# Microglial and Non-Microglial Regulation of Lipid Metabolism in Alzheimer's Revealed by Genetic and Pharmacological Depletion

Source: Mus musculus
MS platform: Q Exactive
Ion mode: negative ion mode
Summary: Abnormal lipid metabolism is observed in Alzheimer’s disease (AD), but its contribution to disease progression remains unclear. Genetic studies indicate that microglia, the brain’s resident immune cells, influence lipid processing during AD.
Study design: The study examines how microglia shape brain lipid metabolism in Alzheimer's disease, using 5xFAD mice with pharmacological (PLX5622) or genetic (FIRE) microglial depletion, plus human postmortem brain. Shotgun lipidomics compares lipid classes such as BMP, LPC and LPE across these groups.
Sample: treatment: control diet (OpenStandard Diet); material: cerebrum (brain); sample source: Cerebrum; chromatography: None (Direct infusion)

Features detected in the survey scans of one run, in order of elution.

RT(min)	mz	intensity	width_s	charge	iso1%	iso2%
3.89	609.948	4.3e4	7	-	-	-
3.89	801.545	4.3e4	3	-	-	-
3.89	721.335	4.3e4	7	-	-	-
3.89	703.402	4.2e4	9	1	42	-
3.89	719.466	4.2e4	6	-	-	-
3.89	659.548	4.1e4	3	-	-	-
3.89	822.525	4.1e4	4	-	-	-
3.89	841.498	4.0e4	5	1	59	-
3.89	943.538	3.8e4	8	1	46	-
3.89	703.299	3.7e4	3	-	-	-
3.89	727.544	3.6e4	3	-	-	-
3.89	596.400	3.6e4	8	-	-	-
3.89	651.404	3.5e4	3	-	-	-
3.89	626.949	3.5e4	7	-	-	-
3.89	768.528	3.4e4	8	-	-	-
3.89	759.938	3.4e4	3	-	-	-
3.89	683.499	3.3e4	2	-	-	-
3.89	819.516	3.3e4	5	-	-	-
3.89	738.958	3.2e4	8	-	-	-
3.89	576.952	3.1e4	3	-	-	-
3.89	782.432	2.9e4	2	-	-	-
3.89	552.271	2.9e4	3	-	-	-
3.89	704.958	2.8e4	11	-	-	-
3.89	784.511	2.8e4	2	-	-	-
3.89	860.524	2.8e4	2	-	-	-
3.89	771.978	2.8e4	3	-	-	-
3.89	675.485	2.8e4	7	-	-	-
3.89	889.558	2.7e4	2	-	-	-
3.89	665.271	2.7e4	9	-	-	-
3.89	917.486	2.6e4	4	-	-	-
3.89	795.441	2.6e4	3	-	-	-
3.89	982.862	2.6e4	8	-	-	-
3.89	746.468	2.5e4	7	-	-	-
3.89	835.568	2.5e4	5	-	-	-
3.89	801.402	2.5e4	3	-	-	-
3.89	593.285	2.5e4	4	-	-	-
3.89	581.513	2.4e4	3	-	-	-
3.89	908.534	2.4e4	3	-	-	-
3.89	557.308	2.4e4	3	-	-	-
3.89	973.548	2.4e4	6	-	-	-
3.89	976.781	2.2e4	8	-	-	-
3.89	719.398	2.2e4	5	-	-	-
3.89	734.953	2.1e4	3	-	-	-
3.89	875.608	2.0e4	6	-	-	-
3.89	759.498	2.0e4	7	-	-	-
3.89	729.012	2.0e4	3	-	-	-
3.89	756.934	2.0e4	2	-	-	-
3.89	600.510	2.0e4	3	-	-	-
3.89	610.279	1.9e4	6	-	-	-
3.89	865.570	1.8e4	2	-	-	-
3.89	812.442	1.8e4	4	-	-	-
3.89	733.413	1.8e4	5	-	-	-
3.89	722.508	1.7e4	5	-	-	-
3.90	770.425	1.9e4	3	-	-	-
3.91	747.494	1.6e4	3	-	-	-
3.91	721.478	9.0e3	3	-	-	-
3.93	725.936	1.6e4	8	-	-	-
3.93	913.528	1.2e4	5	-	-	-
3.95	776.940	4.9e4	8	-	-	-
3.95	958.918	3.0e4	7	-	-	-
3.95	882.848	2.0e4	7	-	-	-
3.95	644.958	1.9e4	8	-	-	-
3.96	759.978	6.0e4	4	-	-	-
3.96	804.952	4.8e4	9	-	-	-
3.96	721.461	4.6e4	4	2	59	-
3.96	794.947	4.1e4	9	-	-	-
3.96	736.438	3.5e4	7	-	-	-
3.96	774.998	2.4e4	10	-	-	-
3.96	796.986	2.3e4	7	-	-	-
3.96	902.836	1.3e4	5	-	-	-
3.97	853.843	5.9e4	8	-	-	-
3.97	559.951	5.6e4	7	-	-	-
3.97	787.852	4.5e4	7	-	-	-
3.97	643.381	3.7e4	7	-	-	-
3.97	984.824	3.3e4	7	-	-	-
3.97	785.992	3.2e4	2	-	-	-
3.97	593.407	3.2e4	4	-	-	-
3.97	709.941	2.6e4	7	-	-	-
3.97	948.838	2.5e4	8	-	-	-
3.97	758.468	2.3e4	8	-	-	-
3.97	602.969	1.5e4	3	-	-	-
3.98	720.857	6.0e4	9	-	-	-
3.98	821.854	5.8e4	7	-	-	-
3.98	771.392	4.9e4	9	1	37	-
3.98	904.945	3.8e4	8	-	-	-
3.98	604.313	3.5e4	8	-	-	-
3.98	692.941	3.3e4	4	-	-	-
